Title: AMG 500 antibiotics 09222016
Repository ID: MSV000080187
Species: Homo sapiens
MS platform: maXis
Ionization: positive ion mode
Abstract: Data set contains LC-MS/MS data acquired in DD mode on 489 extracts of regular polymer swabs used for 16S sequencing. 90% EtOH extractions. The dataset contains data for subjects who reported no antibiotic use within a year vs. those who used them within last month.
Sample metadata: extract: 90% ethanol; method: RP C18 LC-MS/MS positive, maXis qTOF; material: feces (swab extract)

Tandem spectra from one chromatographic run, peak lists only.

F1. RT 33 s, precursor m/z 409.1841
# 70-100%
409.1849
# 30-70%
407.1892
# 0-10%
349.1876 / 350.2050

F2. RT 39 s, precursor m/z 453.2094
# 70-100%
453.2111
# 30-70%
451.2148
# 0-10%
393.2090 / 394.2193 / 142.0819 / 356.2175

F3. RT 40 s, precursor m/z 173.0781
# 70-100%
173.0770
# 30-70%
86.0960
# 10-30%
123.0627 / 80.9926 / 81.0674 / 126.9987 / 95.0875 / 132.0293 / 90.9445 / 125.9843

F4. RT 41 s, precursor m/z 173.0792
# 70-100%
173.0786
# 10-30%
149.9377 / 122.0235 / 86.0968 / 128.1049 / 162.0339 / 169.9425 / 113.9631 / 155.0099 / 128.0953

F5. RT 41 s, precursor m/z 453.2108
# 70-100%
451.2148 / 453.2110
# 10-30%
393.2112
# 0-10%
451.1516

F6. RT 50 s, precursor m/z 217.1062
# 70-100%
217.1039
# 10-30%
97.0713 / 133.9386 / 146.9960 / 193.9614 / 173.0857 / 175.0868 / 155.0679 / 172.1679
# 0-10%
142.9851

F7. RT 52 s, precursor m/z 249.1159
# 70-100%
249.1163
# 10-30%
186.0907 / 207.0521
# 0-10%
163.0276 / 181.0339 / 167.0000 / 233.0688 / 148.9857 / 224.9902 / 236.0175

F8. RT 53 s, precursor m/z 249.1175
# 70-100%
249.1174
# 30-70%
163.0273
# 10-30%
161.0611 / 207.0558 / 121.1001 / 215.0189 / 152.0604 / 227.1030 / 233.1412 / 114.9725

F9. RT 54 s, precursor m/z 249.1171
# 70-100%
194.9798 / 225.9931 / 226.9610 / 145.9666 / 157.0400 / 214.1174 / 203.9399 / 177.0488 / 210.7619
# 30-70%
115.9553

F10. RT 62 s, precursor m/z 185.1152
# 70-100%
185.1122
# 10-30%
117.9807 / 142.9581
# 0-10%
131.9727 / 160.9716 / 179.9812 / 98.9693 / 121.1043 / 114.9677 / 174.9717

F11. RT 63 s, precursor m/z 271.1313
# 70-100%
271.1296
# 10-30%
95.0847 / 116.0694 / 255.0143 / 249.1187 / 214.0385 / 251.0833 / 181.0381 / 249.9469 / 135.0810

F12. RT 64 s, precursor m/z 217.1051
# 70-100%
217.1034
# 10-30%
173.0865
# 0-10%
157.0807 / 133.9291 / 153.0935 / 193.0986 / 201.0997 / 129.9996 / 119.9492 / 157.9642

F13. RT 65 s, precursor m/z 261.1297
# 70-100%
261.1283
# 10-30%
97.0676 / 200.0282 / 242.2014 / 125.0764
# 0-10%
192.9941 / 259.0154 / 183.9530 / 148.9716 / 227.9704

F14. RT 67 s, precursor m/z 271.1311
# 70-100%
269.1317 / 212.9522 / 225.2257
# 30-70%
97.0999 / 228.9858 / 137.0226 / 155.1083 / 233.0680 / 111.0447 / 189.0443

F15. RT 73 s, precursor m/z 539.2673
# 70-100%
539.2660
# 10-30%
481.2619
# 0-10%
482.2583 / 235.1262 / 537.2963 / 358.4428 / 480.1313 / 396.3636 / 532.1030 / 173.0803

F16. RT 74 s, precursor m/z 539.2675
# 70-100%
539.2681
# 10-30%
481.2650
# 0-10%
483.2639 / 433.1965 / 149.0234 / 537.1399 / 482.2649 / 425.8780 / 182.8372 / 207.1126

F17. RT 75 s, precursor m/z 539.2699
# 70-100%
539.2687
# 10-30%
481.2647
# 0-10%
482.2701 / 394.9297 / 490.3498 / 331.3571 / 405.0151 / 90.0666 / 403.8748 / 104.0440

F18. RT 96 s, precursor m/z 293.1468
# 70-100%
207.0550 / 139.0554 / 174.0728
# 30-70%
257.1172 / 144.9849 / 209.9969 / 157.1415 / 189.0439 / 259.0105 / 161.1384

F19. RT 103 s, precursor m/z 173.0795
# 70-100%
173.0776
# 10-30%
161.0850 / 138.0723 / 148.9768 / 156.1358 / 125.9657 / 114.9730 / 146.0567 / 150.0150
# 0-10%
97.9924

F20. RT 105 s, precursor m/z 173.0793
# 70-100%
173.0795
# 30-70%
150.0143
# 10-30%
167.9495 / 149.9384 / 145.0859 / 122.0207 / 154.0798 / 153.9603 / 130.9537 / 150.9772

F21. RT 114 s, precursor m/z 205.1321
# 70-100%
205.1329
# 30-70%
181.9496
# 10-30%
178.1210 / 196.1296
# 0-10%
177.9747 / 128.9321

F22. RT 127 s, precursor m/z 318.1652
# 70-100%
318.1642
# 10-30%
201.9525 / 290.9677 / 316.3207 / 115.0508 / 301.1653 / 185.1330 / 128.0621 / 316.1178 / 197.0704

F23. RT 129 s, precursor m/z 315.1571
# 70-100%
315.1588
# 10-30%
133.0844 / 142.9980 / 182.0611 / 207.0556 / 233.0734 / 111.0678 / 136.0772 / 284.1414 / 87.0450

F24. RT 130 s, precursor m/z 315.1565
# 70-100%
315.1573
# 10-30%
163.0275 / 207.0511 / 289.6921 / 181.0375
# 0-10%
168.0505 / 218.1075 / 251.0803 / 199.0240 / 89.0599

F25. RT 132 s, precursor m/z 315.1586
# 70-100%
315.1562
# 0-10%
89.0597 / 168.0522 / 251.0839 / 169.0978 / 144.0813 / 233.0656 / 133.0839 / 299.1702 / 283.1291

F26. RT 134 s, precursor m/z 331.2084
# 70-100%
331.2089
# 0-10%
329.1628 / 89.0617 / 133.0874 / 103.0395 / 249.0834 / 281.1242 / 287.8548 / 103.0777 / 107.0488

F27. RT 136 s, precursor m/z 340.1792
# 70-100%
340.1801
# 0-10%
89.0599 / 133.0886 / 124.0811 / 163.0339 / 338.1699 / 118.0784 / 177.1103 / 325.2078 / 282.1523

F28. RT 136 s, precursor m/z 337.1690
# 70-100%
337.1711
# 10-30%
89.0595 / 207.0500 / 166.0916 / 103.0435
# 0-10%
188.1023 / 163.0266 / 144.0753 / 277.0928 / 120.0824

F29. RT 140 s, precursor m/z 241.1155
# 70-100%
241.1134
# 10-30%
180.0307 / 222.0257
# 0-10%
152.1231 / 169.9353

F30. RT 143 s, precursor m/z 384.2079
# 70-100%
384.2049
# 10-30%
89.0603
# 0-10%
381.7029 / 177.1125 / 133.0849 / 283.1729 / 166.0883 / 265.1721 / 144.0796 / 188.1053

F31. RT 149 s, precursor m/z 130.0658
# 70-100%
130.0664
# 0-10%
103.0551

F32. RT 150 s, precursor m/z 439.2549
# 70-100%
89.0602
# 30-70%
133.0849 / 177.1120
# 10-30%
144.0773 / 437.2327 / 166.0928 / 221.1399
# 0-10%
124.0819 / 283.1725 / 90.0622

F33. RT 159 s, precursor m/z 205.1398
# 70-100%
87.0431
# 0-10%
163.1229 / 195.0883 / 97.9675

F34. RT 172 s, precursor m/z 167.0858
# 70-100%
165.0710 / 167.0825
# 30-70%
152.0648
# 10-30%
93.0701
# 0-10%
151.0219 / 163.0523

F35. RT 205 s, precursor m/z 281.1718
# 70-100%
281.1730
# 10-30%
263.2272
# 0-10%
179.1084 / 161.1288 / 81.0700 / 279.2243 / 87.0444 / 279.2583 / 163.0967 / 263.1572

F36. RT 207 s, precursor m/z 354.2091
# 70-100%
331.1943
# 10-30%
332.1978 / 91.0567 / 187.0397 / 313.1802 / 135.1181 / 314.1881
# 0-10%
333.1877 / 188.0393 / 171.0134

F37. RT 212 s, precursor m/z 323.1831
# 70-100%
323.1810
# 10-30%
264.1664 / 263.1632 / 181.1609 / 151.1181 / 107.0549
# 0-10%
241.1835 / 95.0478 / 294.1774 / 95.0845

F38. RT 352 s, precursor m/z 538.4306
# 70-100%
283.2634
# 10-30%
311.2944 / 284.2663
# 0-10%
89.0582 / 521.4062 / 312.2931

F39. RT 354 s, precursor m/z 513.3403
# 70-100%
513.3403
# 10-30%
311.2958
# 0-10%
275.1092 / 455.3340 / 81.0714 / 312.3050 / 469.3155 / 142.0284 / 133.0858 / 109.0996

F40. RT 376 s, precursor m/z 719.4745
# 70-100%
719.4737
# 30-70%
717.4784
# 0-10%
659.4730 / 311.2930

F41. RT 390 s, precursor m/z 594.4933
# 70-100%
311.2942
# 30-70%
594.4941
# 10-30%
312.2988
# 0-10%
549.4398 / 133.0854

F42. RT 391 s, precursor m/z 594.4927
# 70-100%
311.2946 / 594.4924
# 10-30%
312.2991 / 549.4324
# 0-10%
313.3028 / 89.0598 / 133.0830

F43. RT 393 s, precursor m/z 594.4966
# 70-100%
311.2954
# 30-70%
594.4966
# 10-30%
549.4396 / 312.3000
# 0-10%
177.1137 / 591.4137 / 531.3701 / 335.2217 / 362.2917 / 89.0626

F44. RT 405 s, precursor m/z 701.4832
# 70-100%
701.4808
# 10-30%
184.0735
# 0-10%
417.2084 / 125.0012 / 312.3045 / 416.3181 / 311.2965 / 89.0583 / 698.5260 / 120.0903

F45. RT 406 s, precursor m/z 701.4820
# 70-100%
701.4810
# 10-30%
184.0723
# 0-10%
312.2984 / 311.2945 / 698.5226 / 121.1021 / 499.0066 / 156.1076 / 699.4522 / 83.0833

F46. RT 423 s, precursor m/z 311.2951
# 70-100%
311.2917
# 0-10%
241.1930 / 202.1638 / 147.1159 / 171.1212 / 88.0761 / 300.1784

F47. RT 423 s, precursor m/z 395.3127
# 70-100%
395.3130
# 10-30%
393.3160
# 0-10%
178.0860 / 184.0709 / 289.2568 / 283.2454 / 160.0858 / 95.0838 / 97.0992 / 247.2492

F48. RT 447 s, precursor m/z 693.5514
# 70-100%
552.5339
# 30-70%
553.5392
# 10-30%
534.5204 / 693.5593
# 0-10%
326.3071 / 308.2921 / 266.2848 / 554.5391 / 95.0844 / 327.3052

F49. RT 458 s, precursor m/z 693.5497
# 70-100%
367.3568
# 10-30%
368.3604 / 552.5351
# 0-10%
89.0585 / 553.5377 / 133.0843

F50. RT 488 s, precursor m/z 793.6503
# 70-100%
793.6522
# 0-10%
255.2311 / 311.2950 / 791.5547 / 312.3001 / 284.2691 / 790.6145 / 117.0905 / 87.0451 / 789.5963

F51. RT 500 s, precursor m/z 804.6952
# 70-100%
283.2640 / 311.2964
# 30-70%
804.6934
# 10-30%
284.2668 / 312.2998
# 0-10%
801.5898 / 802.5845

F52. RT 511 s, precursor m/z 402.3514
# 70-100%
402.3502
# 30-70%
137.0602
# 10-30%
191.1088 / 138.0668 / 177.0899
# 0-10%
136.0539 / 178.0954 / 400.3610 / 163.0751 / 144.0560

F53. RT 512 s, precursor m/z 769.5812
# 70-100%
769.5808
# 30-70%
311.2946
# 10-30%
767.6350 / 312.2998
# 0-10%
284.2669 / 283.2648 / 765.6333 / 554.4096 / 592.5781 / 224.2412

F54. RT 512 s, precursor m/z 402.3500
# 70-100%
402.3507
# 30-70%
177.0890
# 10-30%
400.3684 / 137.0595 / 81.0691 / 312.2870 / 329.2589 / 187.1111 / 269.2425 / 136.0472

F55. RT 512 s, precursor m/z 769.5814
# 70-100%
769.5800
# 30-70%
311.2949
# 10-30%
767.6408
# 0-10%
312.2989 / 313.3029 / 236.2383 / 284.2703 / 754.6235

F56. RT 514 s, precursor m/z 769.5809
# 70-100%
769.5782 / 311.2948
# 10-30%
767.6352 / 312.2974
# 0-10%
199.1681 / 339.3257 / 227.2045 / 107.0836

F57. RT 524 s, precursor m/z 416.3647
# 70-100%
416.3649 / 151.0768
# 10-30%
191.1077 / 205.1236 / 150.0694
# 0-10%
123.0789 / 164.0823 / 163.0757 / 177.0872 / 95.0875

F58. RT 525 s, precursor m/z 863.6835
# 70-100%
283.2639 / 255.2324
# 10-30%
284.2674 / 311.2951 / 227.2012 / 256.2357
# 0-10%
312.2989 / 228.2056

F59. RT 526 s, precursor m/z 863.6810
# 70-100%
283.2635 / 255.2318
# 30-70%
311.2945 / 227.2010
# 10-30%
284.2649 / 256.2359 / 312.2961
# 0-10%
297.2817 / 228.2035

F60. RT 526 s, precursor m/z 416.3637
# 70-100%
151.0755
# 30-70%
416.3663
# 10-30%
150.0683 / 191.1056
# 0-10%
152.0787 / 123.0803 / 177.0925 / 205.1221 / 165.0931 / 122.0708

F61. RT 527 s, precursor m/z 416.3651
# 70-100%
151.0753 / 416.3634
# 10-30%
191.1072 / 152.0812
# 0-10%
177.0891 / 150.0670 / 205.1245 / 123.0802 / 135.0806 / 95.0848

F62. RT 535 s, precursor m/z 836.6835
# 70-100%
283.2632
# 30-70%
255.2313
# 10-30%
836.6769 / 227.2003 / 311.2937 / 284.2647
# 0-10%
89.0602 / 312.3019 / 256.2404 / 310.2819

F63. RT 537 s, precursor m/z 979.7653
# 70-100%
283.2632
# 10-30%
284.2668 / 311.2949 / 255.2324

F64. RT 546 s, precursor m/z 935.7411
# 70-100%
283.2633
# 10-30%
255.2311 / 284.2651 / 311.2949
# 0-10%
256.2364 / 285.2661

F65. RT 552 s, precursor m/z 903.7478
# 70-100%
311.2946
# 10-30%
312.2975 / 283.2634

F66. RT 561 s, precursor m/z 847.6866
# 70-100%
283.2628
# 10-30%
284.2643 / 255.2309 / 311.2923
# 0-10%
312.2956

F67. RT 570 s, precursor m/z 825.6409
# 70-100%
825.6407
# 0-10%
283.2628 / 569.4022 / 284.2603 / 821.6942 / 285.2711 / 646.5966 / 570.3469 / 204.1449 / 616.5839

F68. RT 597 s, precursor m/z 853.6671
# 70-100%
853.6694
# 0-10%
311.2940 / 283.2650 / 312.2929 / 284.2664 / 849.7195 / 850.7266 / 313.3057 / 851.5134 / 851.8692

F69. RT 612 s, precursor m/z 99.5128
# 70-100%
97.0098
# 10-30%
88.0035 / 98.0061 / 96.8134
# 0-10%
99.5110

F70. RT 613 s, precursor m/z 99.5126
# 70-100%
97.0093
# 30-70%
88.0053
# 10-30%
98.0088 / 96.0091 / 87.0044

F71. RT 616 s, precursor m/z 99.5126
# 70-100%
96.0100 / 97.0101 / 87.0044
# 10-30%
88.0037 / 98.0083
# 0-10%
78.0009 / 74.9380 / 79.0237 / 93.1236 / 88.0257

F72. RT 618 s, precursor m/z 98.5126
# 70-100%
96.0094 / 87.0070
# 30-70%
97.0073
# 10-30%
86.0099 / 74.9531
# 0-10%
90.9483

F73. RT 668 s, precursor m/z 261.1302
# 70-100%
261.1318
# 10-30%
178.9991 / 215.0978
# 0-10%
132.9554 / 149.9795 / 237.9468 / 187.8609 / 257.0817 / 173.9683 / 172.0685

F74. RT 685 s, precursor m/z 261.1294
# 70-100%
261.1275
# 10-30%
251.9116
# 0-10%
259.1245 / 208.8633 / 236.9899 / 241.1619 / 151.1041

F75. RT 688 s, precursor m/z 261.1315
# 70-100%
215.9141
# 30-70%
238.6492

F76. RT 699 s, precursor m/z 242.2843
# 70-100%
172.0213 / 77.0392

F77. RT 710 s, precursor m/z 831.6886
# 70-100%
311.2944 / 283.2636
# 10-30%
284.2656 / 312.2972
# 0-10%
313.2998

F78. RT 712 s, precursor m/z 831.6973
# 70-100%
311.2941 / 283.2639
# 10-30%
312.2968 / 284.2677
# 0-10%
313.3006

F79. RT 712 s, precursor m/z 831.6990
# 70-100%
283.2632 / 311.2949
# 10-30%
312.2986 / 284.2669
# 0-10%
668.6640

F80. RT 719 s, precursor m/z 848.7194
# 70-100%
311.2950 / 283.2645
# 30-70%
848.7209
# 10-30%
312.3004 / 284.2677

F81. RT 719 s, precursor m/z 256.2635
# 70-100%
256.2600
# 10-30%
172.1693
# 0-10%
181.0204

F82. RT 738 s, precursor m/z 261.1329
# 70-100%
261.1313
# 10-30%
254.9147 / 208.8768 / 209.9321 / 231.9030 / 215.9176
# 0-10%
259.1219 / 259.0032

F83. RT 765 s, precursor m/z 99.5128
# 70-100%
97.0097
# 30-70%
87.0037 / 96.0088
# 10-30%
88.0053
# 0-10%
89.0018 / 90.9431 / 97.0330 / 92.9498

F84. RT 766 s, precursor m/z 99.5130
# 70-100%
97.0101
# 30-70%
87.0043 / 96.0092 / 88.0056
# 0-10%
79.0043 / 89.0014 / 98.0086 / 83.9951 / 92.9486

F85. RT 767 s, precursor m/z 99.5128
# 70-100%
97.0095
# 30-70%
87.0045
# 10-30%
96.0095 / 88.0059
# 0-10%
98.0087 / 97.0336 / 89.0085 / 74.9365 / 90.9479 / 97.1081

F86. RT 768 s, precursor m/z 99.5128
# 70-100%
97.0093
# 30-70%
87.0044
# 10-30%
96.0105
# 0-10%
89.0031 / 76.9298
